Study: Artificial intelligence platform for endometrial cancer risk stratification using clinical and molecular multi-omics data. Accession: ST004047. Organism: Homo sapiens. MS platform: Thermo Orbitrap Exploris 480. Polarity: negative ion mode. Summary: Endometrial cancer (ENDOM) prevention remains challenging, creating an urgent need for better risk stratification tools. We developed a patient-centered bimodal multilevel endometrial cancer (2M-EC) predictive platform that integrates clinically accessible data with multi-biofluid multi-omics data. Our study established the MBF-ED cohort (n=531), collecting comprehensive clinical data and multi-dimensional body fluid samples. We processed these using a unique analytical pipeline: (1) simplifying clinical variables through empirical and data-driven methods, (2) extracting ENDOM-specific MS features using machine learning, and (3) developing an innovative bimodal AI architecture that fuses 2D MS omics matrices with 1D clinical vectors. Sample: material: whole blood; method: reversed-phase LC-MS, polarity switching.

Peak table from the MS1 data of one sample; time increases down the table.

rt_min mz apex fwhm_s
5.57 597.208 6.8e5 4
5.58 89.024 7.3e6 5
5.58 615.246 3.2e6 7
5.58 437.150 1.5e6 4
5.58 561.231 1.4e6 4
5.58 621.253 9.7e5 3
5.58 637.227 8.0e5 7
5.58 315.098 7.5e5 6
5.58 217.108 7.4e5 3
5.58 417.195 6.2e5 4
5.59 431.228 1.2e6 4
5.60 389.091 4.6e6 4
5.60 451.138 4.6e6 4
5.60 470.147 7.6e5 5
5.62 89.024 7.1e6 3
5.62 462.177 1.9e6 4
5.62 192.049 1.3e6 3
5.62 116.972 9.4e5 34
5.62 607.273 9.1e5 4
5.62 467.172 8.4e5 5
5.63 214.145 4.3e6 4
5.63 283.119 3.1e6 4
5.63 422.182 1.9e6 3
5.63 301.181 1.1e6 4
5.63 395.163 1.0e6 3
5.63 239.129 7.3e5 4
5.63 419.208 6.6e5 4
5.63 327.160 6.4e5 3
5.64 245.012 4.9e6 4
5.64 199.098 4.9e6 7
5.65 100.934 4.5e6 20
5.65 383.153 4.2e6 5
5.66 494.193 2.6e6 4
5.66 479.229 2.2e6 4
5.66 515.286 2.1e6 4
5.66 126.996 1.4e6 6
5.66 427.064 1.1e6 7
5.66 516.175 7.7e5 4
5.67 130.066 2.4e6 4
5.67 119.050 2.2e6 5
5.67 313.119 1.4e6 4
5.68 185.001 1.6e6 5
5.68 254.138 8.1e5 15
5.68 283.985 7.9e5 4
5.68 157.087 7.5e5 5
5.69 410.164 1.6e6 4
5.69 185.118 1.5e6 7
5.69 242.989 9.1e5 9
5.69 198.114 6.4e5 4
5.70 424.198 3.3e6 4
5.70 451.137 2.9e6 4
5.70 397.178 2.2e6 4
5.70 297.149 1.6e6 3
5.70 407.207 1.5e6 4
5.70 245.139 1.1e6 4
5.70 315.160 8.7e5 3
5.70 282.126 7.2e5 4
5.70 451.234 6.3e5 4
5.71 387.185 2.8e6 4
5.71 207.103 1.7e6 4
5.71 221.079 1.7e6 5
5.71 155.108 1.4e6 4
5.71 307.028 9.7e5 5
5.71 226.181 8.6e5 3
5.71 225.113 7.1e5 6
5.71 343.191 6.8e5 3
5.71 547.275 6.2e5 4
5.73 100.934 4.7e6 15
5.73 115.921 3.0e6 40
5.73 83.025 2.1e6 23
5.73 329.114 1.6e6 4
5.73 563.247 1.2e6 4
5.73 145.062 7.6e5 3
5.73 311.104 7.5e5 5
5.73 427.160 7.0e5 4
5.73 269.150 6.8e5 4
5.75 321.044 2.4e6 5
5.75 411.193 1.2e6 5
5.75 282.059 1.2e6 4
5.75 197.118 1.0e6 3
5.75 440.146 7.1e5 5
5.76 600.285 3.3e6 4
5.76 217.017 3.1e6 6
5.76 349.002 2.1e6 5
5.76 197.082 1.4e6 4
5.76 351.172 1.2e6 5
5.76 299.639 1.1e6 4
5.76 527.250 1.1e6 5
5.76 227.129 1.0e6 5
5.76 223.028 7.7e5 4
5.77 253.135 5.0e6 14
5.77 270.075 4.9e6 3
5.77 210.054 3.3e6 3
5.77 239.092 2.8e6 4
5.77 292.057 1.1e6 3
5.77 319.106 9.6e5 15
5.77 209.118 9.0e5 5
5.77 267.123 7.9e5 4
5.77 209.082 7.7e5 4
5.77 464.302 7.5e5 4
